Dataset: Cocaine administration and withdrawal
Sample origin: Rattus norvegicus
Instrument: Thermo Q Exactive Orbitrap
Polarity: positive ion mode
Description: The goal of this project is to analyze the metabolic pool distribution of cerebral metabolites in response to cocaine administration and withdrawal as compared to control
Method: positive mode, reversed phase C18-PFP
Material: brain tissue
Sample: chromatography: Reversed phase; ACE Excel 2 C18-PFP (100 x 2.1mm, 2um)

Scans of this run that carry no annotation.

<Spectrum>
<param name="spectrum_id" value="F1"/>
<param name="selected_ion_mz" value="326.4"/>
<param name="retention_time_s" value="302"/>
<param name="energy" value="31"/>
<mass>184.3 186.3 187.3 250.3 251.1 279.2 281.2 293.2 294.2 295.2 299.0 307.2 308.3 309.2 326.5</mass>
<int>2 38 4 2 2 1 1 1 1 2 1 2 2 3 100</int>
</Spectrum>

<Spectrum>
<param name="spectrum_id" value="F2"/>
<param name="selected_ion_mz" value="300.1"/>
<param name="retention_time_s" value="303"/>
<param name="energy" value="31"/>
<mass>281.1 283.0</mass>
<int>3 100</int>
</Spectrum>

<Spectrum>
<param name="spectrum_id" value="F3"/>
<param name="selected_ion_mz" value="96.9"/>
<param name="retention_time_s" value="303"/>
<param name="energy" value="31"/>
<mass>55.1 67.0 69.2 79.2</mass>
<int>100 20 68 55</int>
</Spectrum>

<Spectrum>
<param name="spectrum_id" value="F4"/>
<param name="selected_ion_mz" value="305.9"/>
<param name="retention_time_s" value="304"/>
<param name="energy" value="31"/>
<mass>145.1 203.2 213.0 216.4 231.2 233.0 243.0 245.2 259.1 260.1 261.1 261.9 263.0 271.2 273.0 274.1 275.1 277.2 279.2 287.2 288.4 289.1</mass>
<int>12 5 8 6 6 6 5 6 18 5 9 6 12 17 20 7 11 10 8 50 54 100</int>
</Spectrum>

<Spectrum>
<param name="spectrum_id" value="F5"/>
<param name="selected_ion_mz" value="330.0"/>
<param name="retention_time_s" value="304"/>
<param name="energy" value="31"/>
<mass>295.1 297.1 311.2 312.4 313.1</mass>
<int>100 2 2 3 3</int>
</Spectrum>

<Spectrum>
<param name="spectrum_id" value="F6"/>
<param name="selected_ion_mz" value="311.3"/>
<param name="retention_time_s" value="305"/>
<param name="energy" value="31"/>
<mass>135.3 167.1 207.1 219.2 226.1 236.1 237.2 264.2 265.3 266.3 267.3 268.5 274.7 278.4 279.4 280.2 281.1 281.9 293.0 294.0 295.3 311.4</mass>
<int>6 58 5 7 6 9 17 6 14 5 10 5 17 58 57 19 10 9 100 26 5 27</int>
</Spectrum>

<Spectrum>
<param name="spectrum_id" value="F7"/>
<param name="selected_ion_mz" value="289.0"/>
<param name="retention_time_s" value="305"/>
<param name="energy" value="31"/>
<mass>100.2 118.1 144.1 145.0 242.1 243.2 257.1 270.3 271.2</mass>
<int>3 10 9 4 2 3 6 100 36</int>
</Spectrum>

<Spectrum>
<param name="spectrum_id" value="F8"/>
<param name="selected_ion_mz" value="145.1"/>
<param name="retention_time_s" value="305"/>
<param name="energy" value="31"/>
<mass>73.2 85.1 86.2 98.1 99.2 103.1 126.0 127.1</mass>
<int>81 100 7 2 8 6 2 70</int>
</Spectrum>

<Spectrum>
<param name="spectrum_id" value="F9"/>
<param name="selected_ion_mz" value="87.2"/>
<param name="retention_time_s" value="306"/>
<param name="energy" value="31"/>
<mass>55.2 57.1 59.0 69.1 87.1</mass>
<int>100 15 3 92 2</int>
</Spectrum>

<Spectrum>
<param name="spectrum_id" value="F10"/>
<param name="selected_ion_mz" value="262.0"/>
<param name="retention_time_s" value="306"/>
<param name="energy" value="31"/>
<mass>149.2 187.2 191.1 201.2 203.2 204.9 215.1 217.1 218.1 219.1 225.2 229.1 230.1 231.0 233.1 234.1 243.1 244.1 245.1 247.2 248.1 262.3</mass>
<int>18 16 33 35 18 50 56 29 16 53 16 83 80 20 97 22 100 38 19 16 21 51</int>
</Spectrum>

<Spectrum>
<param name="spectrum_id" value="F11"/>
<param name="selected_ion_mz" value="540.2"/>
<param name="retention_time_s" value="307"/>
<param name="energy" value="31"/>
<mass>281.1 283.2 297.2 387.6 394.4 441.3 452.8 465.2 467.4 479.2 493.2 495.3 496.7 503.4 507.2 508.3 509.2 516.6 521.4 522.5 523.2 528.4</mass>
<int>8 7 10 7 8 8 11 8 9 14 14 14 9 9 31 20 15 7 38 35 100 10</int>
</Spectrum>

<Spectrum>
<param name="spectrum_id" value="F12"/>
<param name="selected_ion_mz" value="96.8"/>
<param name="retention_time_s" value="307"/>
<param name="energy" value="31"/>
<mass>55.1 68.3 69.2 79.1</mass>
<int>100 25 98 60</int>
</Spectrum>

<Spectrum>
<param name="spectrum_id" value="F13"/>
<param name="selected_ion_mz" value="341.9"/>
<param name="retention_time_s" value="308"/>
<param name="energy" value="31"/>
<mass>239.1 267.2 270.4 281.1 282.2 285.1 295.1 296.2 297.1 299.2 305.2 309.0 310.4 311.3 312.8 315.1 323.2 324.4 325.1 326.2 327.1</mass>
<int>5 3 3 5 2 4 13 4 3 2 3 17 13 4 3 3 18 27 100 5 3</int>
</Spectrum>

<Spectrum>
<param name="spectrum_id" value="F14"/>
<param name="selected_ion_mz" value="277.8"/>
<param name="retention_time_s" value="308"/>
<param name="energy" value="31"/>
<mass>121.2 177.2 189.1 201.2 202.4 217.2 219.1 220.1 221.2 231.0 233.2 235.0 236.1 241.2 242.1 245.0 245.9 249.1 259.2 260.1 261.1 262.3</mass>
<int>5 5 4 50 7 8 53 11 8 14 5 45 7 48 6 23 7 10 100 29 5 4</int>
</Spectrum>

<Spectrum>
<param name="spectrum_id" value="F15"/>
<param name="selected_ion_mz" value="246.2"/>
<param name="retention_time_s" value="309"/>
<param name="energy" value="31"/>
<mass>84.2 156.1 171.0 175.2 191.2 199.0 200.2 201.2 202.6 203.2 213.0 214.1 215.0 217.1 218.2 219.1 227.1 228.3 229.1 231.1 232.2 237.5</mass>
<int>3 8 4 3 4 14 9 9 5 7 9 4 11 7 4 5 23 43 100 3 3 5</int>
</Spectrum>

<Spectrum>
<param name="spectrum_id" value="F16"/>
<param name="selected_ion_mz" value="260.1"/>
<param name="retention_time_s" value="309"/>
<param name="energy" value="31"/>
<mass>94.2 111.1 146.1 158.2 167.2 175.1 185.1 186.1 187.2 199.2 203.4 204.1 213.1 214.2 215.1 217.2 227.1 231.1 241.2 242.1 243.1 244.1</mass>
<int>18 6 12 8 14 5 57 23 6 9 11 100 8 5 7 6 14 5 54 12 12 6</int>
</Spectrum>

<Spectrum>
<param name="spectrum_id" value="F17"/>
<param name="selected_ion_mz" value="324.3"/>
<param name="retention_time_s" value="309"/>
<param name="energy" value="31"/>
<mass>100.1 113.1 128.2 207.3 220.2 221.2 235.3 239.3 243.3 244.3 245.3 258.3 259.2 261.2 262.3 280.3 286.2 287.3 288.3 305.5 306.3 307.3</mass>
<int>39 12 4 5 5 12 5 4 5 7 4 5 4 6 7 11 8 25 20 42 100 10</int>
</Spectrum>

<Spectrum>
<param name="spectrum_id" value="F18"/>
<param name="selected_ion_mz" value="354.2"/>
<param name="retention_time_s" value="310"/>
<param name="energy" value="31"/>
<mass>103.1 174.9 335.8 336.8</mass>
<int>70 100 3 29</int>
</Spectrum>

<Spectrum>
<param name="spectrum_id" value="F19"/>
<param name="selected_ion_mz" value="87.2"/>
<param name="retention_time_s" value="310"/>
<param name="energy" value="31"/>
<mass>55.1 57.2 69.1</mass>
<int>100 7 76</int>
</Spectrum>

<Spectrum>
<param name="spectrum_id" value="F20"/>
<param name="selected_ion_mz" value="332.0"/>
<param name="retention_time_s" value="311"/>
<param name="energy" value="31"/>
<mass>297.1 299.1 303.1 313.1 314.1 315.1</mass>
<int>100 4 2 6 3 5</int>
</Spectrum>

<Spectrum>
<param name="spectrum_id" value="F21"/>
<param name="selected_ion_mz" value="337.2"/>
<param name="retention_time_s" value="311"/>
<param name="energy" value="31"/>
<mass>129.1 139.2 197.1 245.1 263.2 264.3 275.2 277.3 280.4 285.1 301.2 305.0 307.1 309.3 310.4 317.8 318.5 319.1 320.4 321.3 323.0 337.2</mass>
<int>12 10 28 10 100 29 15 19 9 17 36 50 10 12 9 15 11 93 45 13 20 29</int>
</Spectrum>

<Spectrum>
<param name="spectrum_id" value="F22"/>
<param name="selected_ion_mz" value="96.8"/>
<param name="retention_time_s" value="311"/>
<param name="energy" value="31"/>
<mass>55.1 64.2 68.5 69.2 79.4</mass>
<int>61 8 37 100 13</int>
</Spectrum>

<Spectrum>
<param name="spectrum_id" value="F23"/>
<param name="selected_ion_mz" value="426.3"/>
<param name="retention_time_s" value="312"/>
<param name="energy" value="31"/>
<mass>355.3 373.2 390.9</mass>
<int>21 100 14</int>
</Spectrum>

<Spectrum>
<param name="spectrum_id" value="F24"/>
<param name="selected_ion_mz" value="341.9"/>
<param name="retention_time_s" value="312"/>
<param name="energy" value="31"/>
<mass>267.0 268.2 279.3 280.3 281.1 282.2 283.3 284.6 285.3 295.3 296.3 297.2 299.2 308.2 309.2 310.3 311.2 313.1 323.2 324.3 325.1 326.1</mass>
<int>30 12 10 9 32 21 18 10 19 29 20 17 13 11 99 47 16 27 100 42 75 12</int>
</Spectrum>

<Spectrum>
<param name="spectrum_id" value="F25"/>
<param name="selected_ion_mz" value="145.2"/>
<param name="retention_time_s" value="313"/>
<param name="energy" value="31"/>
<mass>85.1 86.1 99.2 103.0 127.1</mass>
<int>100 6 4 6 52</int>
</Spectrum>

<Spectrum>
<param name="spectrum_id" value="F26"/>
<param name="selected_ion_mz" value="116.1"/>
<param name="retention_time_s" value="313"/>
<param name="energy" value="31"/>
<mass>70.1 84.1</mass>
<int>100 5</int>
</Spectrum>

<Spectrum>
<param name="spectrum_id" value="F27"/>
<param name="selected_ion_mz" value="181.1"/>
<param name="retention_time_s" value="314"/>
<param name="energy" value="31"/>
<mass>116.1 132.3 133.1 134.1 135.1 148.9 160.9 162.1 163.0</mass>
<int>11 6 63 100 23 3 3 5 7</int>
</Spectrum>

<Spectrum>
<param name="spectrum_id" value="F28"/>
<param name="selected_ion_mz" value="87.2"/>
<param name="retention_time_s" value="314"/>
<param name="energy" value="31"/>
<mass>55.1 57.0 69.1</mass>
<int>100 9 97</int>
</Spectrum>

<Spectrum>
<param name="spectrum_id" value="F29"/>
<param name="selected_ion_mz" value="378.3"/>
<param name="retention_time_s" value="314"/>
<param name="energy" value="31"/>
<mass>145.0 216.0 216.8 288.9 360.3 361.0</mass>
<int>30 3 15 37 11 100</int>
</Spectrum>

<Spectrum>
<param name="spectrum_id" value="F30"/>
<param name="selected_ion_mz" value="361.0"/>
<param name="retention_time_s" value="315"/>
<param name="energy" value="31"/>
<mass>198.1 261.1 271.1 287.1 289.2 300.0 304.0 313.2 314.1 315.3 317.0 317.9 329.1 330.0 333.1 340.9 342.0 343.1 345.1 346.9 353.7 361.2</mass>
<int>17 16 18 20 22 36 20 17 17 35 63 21 65 16 36 17 32 71 25 46 17 100</int>
</Spectrum>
